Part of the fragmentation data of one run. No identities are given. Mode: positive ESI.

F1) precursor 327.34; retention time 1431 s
m/z = 99.06 122.94 128.83 137.03 197.07 211.14 212.89 253.17 265.18 266.15 267.09 269.23 281.06 282.24 299.22 309.12 310.54 327.28
Relative = 397 233 292 235 310 245 189 760 165 826 470 361 514 358 924 1000 175 219

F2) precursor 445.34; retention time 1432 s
m/z = 176.99 178.89 192.96 219.12 289.26 305.29 307.32 319.26 333.23 347.29 361.31 375.28 389.37 399.39 403.38 409.34 417.51 427.34
Relative = 1000 98 65 56 101 82 105 85 78 81 79 80 86 194 427 52 89 543

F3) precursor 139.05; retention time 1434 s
m/z = 68.82 78.78 80.87 82.83 92.98 94.92 96.87 97.83 110.91 120.89 138.89
Relative = 41 43 67 56 87 234 518 132 295 1000 235

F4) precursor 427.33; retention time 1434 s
m/z = 177.03 185.02 195.06 203.00 217.13 245.18 255.18 283.15 297.07 315.08 324.34 325.14 367.30 383.32 385.39 391.44 399.35 409.29
Relative = 67 113 49 93 54 60 64 57 74 144 1000 48 69 79 116 51 127 433

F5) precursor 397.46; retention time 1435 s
m/z = 134.96 147.01 161.03 162.97 175.04 189.01 203.11 215.18 229.17 243.19 257.26 261.21 285.05 287.31 315.32 351.17 379.40 397.57
Relative = 182 188 245 131 127 194 206 195 229 336 271 142 137 196 129 174 1000 248

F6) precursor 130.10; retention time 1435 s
m/z = 56.85 73.87 88.93 111.92 130.05
Relative = 101 442 34 23 1000

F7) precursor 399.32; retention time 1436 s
m/z = 173.10 174.04 187.13 198.95 203.08 215.13 255.07 267.04 268.96 273.13 299.11 338.38 343.14 363.34 371.42 381.31 397.34 399.47
Relative = 136 40 57 317 52 41 34 43 36 49 1000 51 52 43 41 298 271 479

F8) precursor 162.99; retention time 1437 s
m/z = 80.94 93.02 94.95 104.89 106.89 118.90 120.95 121.89 134.91 144.98 163.09
Relative = 26 31 25 1000 203 20 344 24 304 278 78

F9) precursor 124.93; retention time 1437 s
m/z = 54.81 68.75 80.95 82.87 83.85 96.83 106.94 124.96
Relative = 23 55 126 152 22 582 1000 259

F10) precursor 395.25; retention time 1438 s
m/z = 131.04 145.01 159.06 172.96 221.22 227.11 241.08 247.30 255.24 289.19 297.30 307.18 333.19 335.27 336.60 337.33 377.13 395.58
Relative = 178 416 415 176 188 222 266 217 378 230 339 284 197 585 188 310 1000 188

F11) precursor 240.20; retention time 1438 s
m/z = 80.88 82.87 84.92 94.85 96.90 99.01 108.90 122.98 154.03 158.09 165.03 169.05 181.93 183.08 198.96 212.10 222.14 240.11
Relative = 141 225 70 651 59 71 1000 146 27 35 40 41 41 890 91 38 131 690

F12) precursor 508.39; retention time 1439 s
m/z = 186.98 254.19 290.38 308.15 322.30 391.31 406.43 420.21 434.03 446.45 447.41 448.27 450.50 464.21 466.35 472.43 490.37 491.20
Relative = 92 93 173 93 167 107 128 130 81 276 258 355 114 90 83 222 1000 115

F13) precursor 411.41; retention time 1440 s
m/z = 156.99 184.87 207.10 219.09 253.25 267.14 281.10 293.28 295.18 309.20 323.13 337.06 351.17 353.28 365.40 369.33 383.27 393.28
Relative = 70 94 59 60 71 67 100 65 108 77 115 104 129 89 137 92 104 1000

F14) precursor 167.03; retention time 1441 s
m/z = 68.74 94.87 106.83 108.91 110.96 120.95 123.01 124.87 125.83 139.01 148.90 149.99 166.93
Relative = 29 376 235 152 89 282 385 259 64 256 1000 44 41

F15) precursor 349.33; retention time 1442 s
m/z = 177.13 249.01 261.12 273.06 289.22 291.22 303.29 305.25 313.08 321.11 331.20 332.19 349.21
Relative = 28 24 39 28 75 1000 51 36 56 30 270 22 205

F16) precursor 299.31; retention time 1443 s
m/z = 98.92 99.94 108.95 198.28 199.09 227.08 238.06 241.14 243.13 253.17 254.21 255.13 268.35 271.11 278.67 281.08 282.19 299.14
Relative = 378 183 116 92 183 121 803 113 89 315 676 88 896 129 91 1000 457 131

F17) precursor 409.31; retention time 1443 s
m/z = 199.00 237.15 253.12 277.30 279.09 291.16 293.04 295.06 307.12 321.08 323.29 347.18 349.20 351.23 363.20 373.23 381.35 391.25
Relative = 108 178 117 206 124 104 93 128 125 186 94 214 629 427 253 215 152 1000

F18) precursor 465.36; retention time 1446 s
m/z = 176.94 177.95 179.05 307.17 335.17 347.20 349.28 365.32 377.28 389.43 401.48 405.27 407.25 411.53 419.52 429.32 447.31 447.97
Relative = 76 44 23 26 55 24 27 25 25 22 84 176 87 32 106 183 1000 30

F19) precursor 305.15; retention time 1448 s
m/z = 135.03 161.12 173.14 175.25 176.97 179.12 205.12 217.15 221.15 244.41 245.20 247.22 259.14 263.25 269.17 277.17 287.09 305.21
Relative = 96 125 156 124 249 92 135 141 123 148 241 106 233 145 353 130 1000 825

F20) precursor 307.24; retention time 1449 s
m/z = 121.06 122.87 137.12 149.06 163.12 164.96 191.05 193.01 219.16 229.07 233.16 247.04 248.98 261.19 263.18 271.07 279.11 289.20
Relative = 82 88 197 83 193 78 100 81 216 88 103 198 516 186 179 135 108 1000

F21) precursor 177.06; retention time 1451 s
m/z = 82.77 88.97 92.88 94.92 98.90 104.84 106.97 116.74 118.81 120.99 131.00 132.91 134.34 135.07 135.98 148.91 158.90 176.82
Relative = 40 68 34 93 38 59 268 29 126 506 197 136 45 497 42 475 1000 109

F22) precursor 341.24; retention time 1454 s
m/z = 113.05 113.99 122.96 182.94 197.12 209.13 223.14 249.30 253.03 267.24 277.12 280.20 281.24 285.30 295.33 300.07 305.17 323.19
Relative = 224 173 146 301 317 981 227 165 373 166 957 482 311 216 189 283 281 1000

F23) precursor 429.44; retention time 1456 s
m/z = 149.07 175.13 185.04 200.98 211.18 215.09 239.22 247.25 253.14 271.18 281.17 295.12 331.15 341.01 369.32 383.37 393.37 411.33
Relative = 57 76 59 78 65 58 66 53 76 86 84 160 54 72 81 80 646 1000

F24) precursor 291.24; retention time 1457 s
m/z = 109.06 151.19 163.11 165.12 178.85 191.12 216.97 227.29 230.07 232.96 245.22 249.16 255.06 263.07 268.35 273.21 274.09 291.04
Relative = 124 122 194 81 91 95 100 184 81 200 189 135 154 148 130 1000 172 144

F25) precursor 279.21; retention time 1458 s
m/z = 123.03 134.86 147.04 150.98 167.03 176.99 181.01 190.99 195.09 218.98 220.89 223.09 233.06 237.07 238.08 243.27 251.02 261.12
Relative = 212 105 93 95 95 122 109 189 101 151 324 97 183 104 595 215 142 1000

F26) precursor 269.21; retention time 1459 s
m/z = 94.88 108.95 122.95 126.97 136.90 149.10 150.98 163.11 165.01 177.02 180.83 191.10 192.93 207.12 211.15 233.08 241.02 251.14
Relative = 102 486 479 315 348 73 67 242 84 151 84 221 68 78 66 1000 55 464

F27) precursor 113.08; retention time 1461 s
m/z = 54.86 66.93 70.89 82.76 84.89 91.23 92.16 92.95 94.89 97.87 100.70 101.46 112.98
Relative = 32 97 52 47 346 83 1000 272 554 36 126 61 104

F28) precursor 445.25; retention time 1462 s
m/z = 139.00 164.96 177.00 178.89 289.28 305.20 307.36 319.27 333.27 347.10 375.26 385.48 389.31 399.38 403.44 409.27 417.37 427.39
Relative = 64 59 1000 124 140 103 185 87 111 114 83 71 115 235 345 138 89 663

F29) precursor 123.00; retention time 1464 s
m/z = 56.89 66.92 80.85 81.93 94.86 122.96
Relative = 68 91 694 138 501 1000

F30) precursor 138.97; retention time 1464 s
m/z = 68.86 81.00 82.89 92.90 94.94 95.83 96.87 97.81 106.77 108.78 110.93 112.05 118.03 120.90 138.97
Relative = 32 76 38 78 171 26 572 318 23 29 278 24 23 1000 455

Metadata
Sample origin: Hypericum perforatum
Acquired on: LTQ
Preparation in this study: Botanical extracts fractionated by chromatography, selected by DPPH antioxidant assay; LC-MS/MS on an LTQ instrument.
Study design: Chromatography fractions from botanical extracts with demonstrated antioxidant activity in a DPPH assay were analysed by LC-MS/MS for molecular networking and dereplication in an undergraduate course. The runs cover several medicinal plant species.
Run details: method: LTQ LC-MS/MS; material: aerial parts
Data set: Incorporating LC-MS/MS Analysis and the Dereplication of Natural Product Samples into an Upper-Division Undergraduate Laboratory Course
